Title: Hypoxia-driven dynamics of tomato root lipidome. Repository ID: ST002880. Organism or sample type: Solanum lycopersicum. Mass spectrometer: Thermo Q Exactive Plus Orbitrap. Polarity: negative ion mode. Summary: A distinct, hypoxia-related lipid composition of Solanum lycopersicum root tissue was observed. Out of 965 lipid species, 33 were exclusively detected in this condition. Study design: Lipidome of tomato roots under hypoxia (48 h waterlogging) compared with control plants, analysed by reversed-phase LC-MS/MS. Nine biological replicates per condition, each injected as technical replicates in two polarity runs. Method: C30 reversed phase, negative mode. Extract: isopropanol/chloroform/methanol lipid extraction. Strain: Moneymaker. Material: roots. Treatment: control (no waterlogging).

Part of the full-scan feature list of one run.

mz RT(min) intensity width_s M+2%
407.1687 9.76 7.7e4 37 -
762.4718 9.79 2.0e5 14 17
158.9813 9.79 1.2e5 25 -
116.9313 9.79 7.4e4 38 -
193.0863 9.79 6.7e4 27 -
655.4790 9.79 4.9e4 8 -
796.5137 9.81 2.2e5 18 -
115.9151 9.81 1.1e5 32 -
728.4872 9.81 6.9e4 18 -
116.9677 9.81 6.8e4 30 -
144.9783 9.81 6.0e4 30 -
683.4741 9.84 2.4e5 14 -
261.9141 9.84 1.2e5 46 -
115.9596 9.84 1.1e5 48 -
158.9689 9.84 9.1e4 16 -
429.2946 9.84 7.5e4 10 -
619.4216 9.87 3.4e5 14 8
644.1807 9.87 8.3e4 16 -
776.4875 9.87 7.3e4 14 -
152.0342 9.87 6.8e4 198 -
144.9163 9.87 6.3e4 51 -
720.4609 9.89 5.8e4 11 -
112.9447 9.92 1.6e5 27 -
115.9153 9.92 1.3e5 33 -
115.9236 9.92 1.2e5 27 -
115.8784 9.92 1.1e5 16 -
158.9675 9.92 1.1e5 32 -
146.9378 9.92 9.6e4 53 -
158.9085 9.92 9.2e4 29 -
829.4872 9.92 8.7e4 11 -
144.8651 9.92 6.5e4 16 -
116.8867 9.92 6.4e4 13 -
176.9124 9.94 1.8e5 6 -
206.8826 9.94 7.5e4 22 -
158.8922 9.94 7.2e4 22 -
150.0008 9.94 5.1e4 26 -
803.1969 9.97 1.7e5 18 60
160.9900 9.97 9.5e4 57 -
116.9314 9.97 7.4e4 11 -
905.4728 9.97 7.2e4 11 -
859.4828 9.97 5.5e4 6 -
200.8839 9.97 4.9e4 42 -
115.9153 10.00 9.4e4 19 -
590.4462 10.00 8.7e4 13 -
112.9976 10.02 8.9e4 11 -
119.9230 10.02 7.8e4 13 -
607.4218 10.02 5.7e4 11 -
633.4373 10.05 1.7e5 13 -
156.8938 10.05 1.3e5 22 -
550.3880 10.05 9.2e4 14 -
213.9182 10.05 6.1e4 10 -
840.5400 10.05 5.3e4 13 -
204.8819 10.05 5.1e4 57 -
332.8265 10.08 1.1e5 11 -
314.8608 10.08 5.5e4 10 -
127.0024 10.08 5.3e4 117 -
173.9253 10.10 2.3e5 132 -
112.9805 10.10 1.7e5 32 -
597.1887 10.10 1.7e5 19 -
248.9603 10.10 8.9e4 20 -
146.9223 10.13 3.2e5 67 -
551.1987 10.13 1.5e5 8 -
112.9461 10.13 1.3e5 11 -
638.4403 10.13 1.2e5 11 -
437.2058 10.13 6.7e4 22 -
708.4613 10.15 1.3e5 16 -
100.9245 10.17 1.9e5 5 -
801.4837 10.17 5.4e4 13 -
669.4953 10.19 9.4e4 13 -
730.5120 10.19 8.6e4 13 -
839.4984 10.22 3.8e5 15 16
697.4898 10.24 3.1e5 13 13
971.4588 10.24 5.8e4 14 -
112.9457 10.26 1.1e5 4 -
817.4877 10.28 2.7e5 8 14
109.0664 10.32 2.5e5 14 -
383.2593 10.32 2.3e5 16 -
109.1779 10.32 1.4e5 13 -
109.0642 10.32 6.7e4 13 -
608.3937 10.34 7.4e4 11 -
387.2906 10.36 2.3e5 10 -
112.9802 10.36 1.4e5 35 -
189.8882 10.39 7.4e4 12 -
274.8958 10.39 5.1e4 13 -
117.9177 10.42 4.3e5 12 -
221.8783 10.42 2.2e5 13 -
691.4348 10.42 1.8e5 29 -
256.9063 10.42 1.4e5 10 -
184.8890 10.42 1.2e5 11 -
135.8936 10.42 1.1e5 11 -
838.4328 10.42 8.0e4 6 -
333.8560 10.42 7.5e4 14 -
335.8562 10.42 6.8e4 10 -
550.3879 10.44 4.2e5 11 6
220.8770 10.44 3.3e5 13 -
219.8781 10.44 3.1e5 14 -
136.8904 10.44 2.8e5 10 -
216.8791 10.44 2.8e5 12 -
218.8774 10.44 1.9e5 11 -
224.8798 10.44 1.9e5 11 -
190.8876 10.44 1.9e5 14 -
162.8924 10.44 1.9e5 55 -
336.8556 10.44 1.5e5 10 -
188.8869 10.44 1.5e5 12 -
201.8584 10.44 1.3e5 10 -
780.4821 10.44 1.1e5 11 -
334.8549 10.44 8.9e4 11 -
192.8896 10.44 8.2e4 14 -
186.8872 10.44 7.6e4 11 -
330.8570 10.44 6.7e4 10 -
144.9162 10.44 5.8e4 14 -
132.8989 10.44 5.5e4 11 -
193.9308 10.44 5.5e4 50 -
115.9249 10.44 5.2e4 17 -
116.9228 10.44 5.0e4 24 -
806.4978 10.47 3.2e5 15 17
187.8880 10.47 1.2e5 16 -
158.9807 10.55 8.1e4 39 -
157.8999 10.55 7.7e4 53 -
810.5292 10.58 2.9e5 11 12
643.1786 10.58 2.4e5 29 24
591.4301 10.61 2.8e5 10 -
583.1361 10.61 7.8e4 43 -
112.9977 10.61 7.2e4 24 -
734.5451 10.61 5.8e4 10 -
134.8939 10.63 2.9e5 10 -
789.5159 10.63 1.4e5 13 -
437.2058 10.63 1.1e5 22 -
883.4062 10.63 9.7e4 10 -
113.0230 10.66 2.4e5 26 -
597.1888 10.66 2.1e5 21 12
158.9679 10.66 8.7e4 25 -
843.5029 10.66 8.3e4 16 -
117.9177 10.69 4.3e5 13 -
784.5136 10.69 1.1e5 23 -
158.9812 10.69 9.2e4 35 -
161.8930 10.69 8.9e4 51 -
112.9976 10.69 7.9e4 13 -
112.9895 10.69 7.8e4 27 -
629.1269 10.69 6.4e4 48 -
711.5056 10.69 5.0e4 14 -
332.8266 10.71 1.3e5 30 -
160.8916 10.71 1.2e5 56 -
261.9141 10.71 9.2e4 51 -
203.8831 10.71 5.9e4 42 -
100.9245 10.74 3.8e5 37 -
341.8574 10.74 2.1e5 35 -
618.4776 10.74 2.0e5 16 -
805.4871 10.74 1.9e5 10 -
729.4715 10.74 1.9e5 10 13
144.9275 10.74 5.4e4 32 -
112.9445 10.77 1.5e5 16 -
101.9227 10.77 1.3e5 55 -
158.9687 10.77 8.1e4 6 -
204.8819 10.77 6.2e4 47 -
144.9167 10.77 5.9e4 14 -
114.9885 10.79 1.3e5 192 -
115.9150 10.79 1.1e5 13 -
160.9901 10.79 7.8e4 53 -
825.5481 10.82 6.5e4 14 -
228.9054 10.82 6.2e4 27 -
200.8507 10.82 6.0e4 34 -
116.9313 10.82 6.0e4 11 -
160.9344 10.85 1.4e5 43 -
113.0238 10.85 1.3e5 16 -
156.8938 10.85 1.2e5 53 -
115.8796 10.85 9.4e4 11 -
115.9607 10.85 8.9e4 16 -
118.9314 10.85 8.7e4 55 -
619.4809 10.85 8.3e4 16 -
159.0409 10.85 6.1e4 16 -
842.5555 10.85 5.3e4 14 -
116.8870 10.85 5.3e4 19 -
146.9302 10.85 5.1e4 54 -
176.9123 10.85 4.9e4 54 -
102.9305 10.87 1.5e5 55 -
331.8288 10.87 6.2e4 30 -
760.5138 10.87 5.0e4 22 -
303.8985 10.90 2.1e5 32 -
824.5447 10.90 1.3e5 13 -
340.8596 10.90 7.9e4 35 -
417.8759 10.90 5.0e4 29 -
146.9223 10.93 2.8e5 76 -
199.8504 10.93 2.5e5 34 -
117.9238 10.93 1.5e5 55 -
158.8921 10.93 7.0e4 45 -
248.9604 10.93 6.6e4 34 -
335.8562 10.93 6.5e4 34 -
144.9797 10.93 5.8e4 14 -
116.9689 10.93 5.7e4 14 -
334.8237 10.93 5.4e4 30 -
322.7977 10.93 5.4e4 29 -
163.8964 10.93 4.9e4 34 -
342.8551 10.95 2.5e5 43 -
160.9173 10.95 1.6e5 35 -
210.9159 10.95 1.0e5 50 -
257.9084 10.95 8.9e4 39 -
183.8970 10.95 7.0e4 30 -
722.4770 10.98 3.4e5 13 12
146.9265 10.98 1.2e5 55 -
